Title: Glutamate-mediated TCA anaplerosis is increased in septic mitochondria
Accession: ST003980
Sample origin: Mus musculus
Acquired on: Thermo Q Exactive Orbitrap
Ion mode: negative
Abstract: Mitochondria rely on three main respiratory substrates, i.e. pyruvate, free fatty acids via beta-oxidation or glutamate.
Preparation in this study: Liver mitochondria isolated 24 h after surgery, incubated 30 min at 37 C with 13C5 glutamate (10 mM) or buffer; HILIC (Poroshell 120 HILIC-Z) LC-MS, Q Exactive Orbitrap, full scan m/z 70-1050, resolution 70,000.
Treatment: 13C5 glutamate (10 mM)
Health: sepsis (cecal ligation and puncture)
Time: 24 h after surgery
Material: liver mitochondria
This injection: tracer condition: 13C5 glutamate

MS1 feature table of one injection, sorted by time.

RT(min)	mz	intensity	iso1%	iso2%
8.57	560.142	1.5e6	19	4
8.57	279.567	9.5e5	21	-
8.57	582.124	9.1e5	18	-
8.57	291.990	3.9e5	-	-
8.57	286.142	3.2e5	-	-
8.57	221.025	3.2e5	-	-
8.57	179.056	2.7e5	-	-
8.58	174.114	1.4e6	9	-
8.58	390.103	6.6e5	15	-
8.58	234.135	2.2e5	-	-
8.59	308.100	3.7e6	11	1
8.60	178.973	4.2e6	-	-
8.60	282.959	8.4e5	-	-
8.60	305.003	2.6e5	-	-
8.60	288.157	2.5e5	-	-
8.61	103.040	4.6e6	-	-
8.61	223.000	1.5e6	-	-
8.61	260.976	8.6e5	-	-
8.61	343.996	5.2e5	-	-
8.61	260.964	3.0e5	-	-
8.61	194.968	2.6e5	-	-
8.62	198.918	1.8e6	-	-
8.62	396.116	8.8e5	16	-
8.62	357.105	3.7e5	-	-
8.62	200.955	3.4e5	-	-
8.62	204.052	3.4e5	-	-
8.62	406.077	2.5e5	-	-
8.62	238.982	2.3e5	-	-
8.63	178.961	4.3e5	13	16
8.64	439.087	8.0e5	15	-
8.64	494.093	2.1e5	-	-
8.65	306.084	4.9e6	11	2
8.65	176.936	3.8e6	-	-
8.65	404.061	2.7e6	12	-
8.65	198.918	2.4e6	-	-
8.65	280.169	2.1e6	12	-
8.65	220.083	1.8e6	8	-
8.65	314.906	1.7e6	-	-
8.65	336.888	1.2e6	-	-
8.65	158.926	8.8e5	-	-
8.65	412.883	8.5e5	-	-
8.65	376.137	8.1e5	19	-
8.65	292.924	7.9e5	-	-
8.65	434.866	7.2e5	-	-
8.65	254.960	6.0e5	-	-
8.65	421.067	4.6e5	12	-
8.65	388.087	4.3e5	-	-
8.65	554.825	3.3e5	-	-
8.65	80.963	2.8e5	-	-
8.65	510.861	2.7e5	-	-
8.65	325.118	2.7e5	-	-
8.65	318.878	2.5e5	-	-
8.65	276.938	2.1e5	-	-
8.66	259.023	2.5e6	8	-
8.66	532.843	6.2e5	-	-
8.66	298.932	6.2e5	-	-
8.66	238.911	5.2e5	-	-
8.66	174.947	4.8e5	-	-
8.66	342.060	4.7e5	-	-
8.66	271.022	4.0e5	-	-
8.66	652.801	3.5e5	-	-
8.66	426.043	3.3e5	-	-
8.66	630.819	3.3e5	-	-
8.66	201.018	3.2e5	-	-
8.66	296.164	2.9e5	-	-
8.67	178.973	5.2e6	-	-
8.67	122.907	2.6e6	-	-
8.67	75.009	1.9e6	-	-
8.67	282.123	6.1e5	-	-
8.67	456.848	3.3e5	-	-
8.67	104.044	3.1e5	-	-
8.68	117.056	2.1e5	-	-
8.69	207.052	3.3e6	7	-
8.69	209.067	4.5e5	-	-
8.69	220.884	3.0e5	-	-
8.70	122.907	4.6e6	-	-
8.70	140.918	1.5e6	-	-
8.71	276.942	3.5e5	-	-
8.71	347.100	3.2e5	-	-
8.72	119.035	9.2e5	-	-
8.73	379.137	4.4e5	15	-
8.73	99.009	3.1e5	-	-
8.73	229.070	2.5e5	-	-
8.74	430.053	7.8e5	11	10
8.74	309.144	4.7e5	15	-
8.74	235.040	3.9e5	-	-
8.75	114.056	1.8e6	-	-
8.75	229.084	1.2e6	10	-
8.75	251.066	9.7e5	10	-
8.75	257.022	3.9e5	-	-
8.75	265.081	3.9e5	13	-
8.75	178.961	2.9e5	-	-
8.75	171.028	2.7e5	-	-
8.75	164.957	2.6e5	-	-
8.75	285.086	2.6e5	-	-
8.75	127.002	2.2e6	3	-
8.75	202.988	3.0e5	-	-
8.75	209.005	2.2e5	-	-
8.76	300.040	8.4e5	8	-
8.76	156.926	2.3e5	-	-
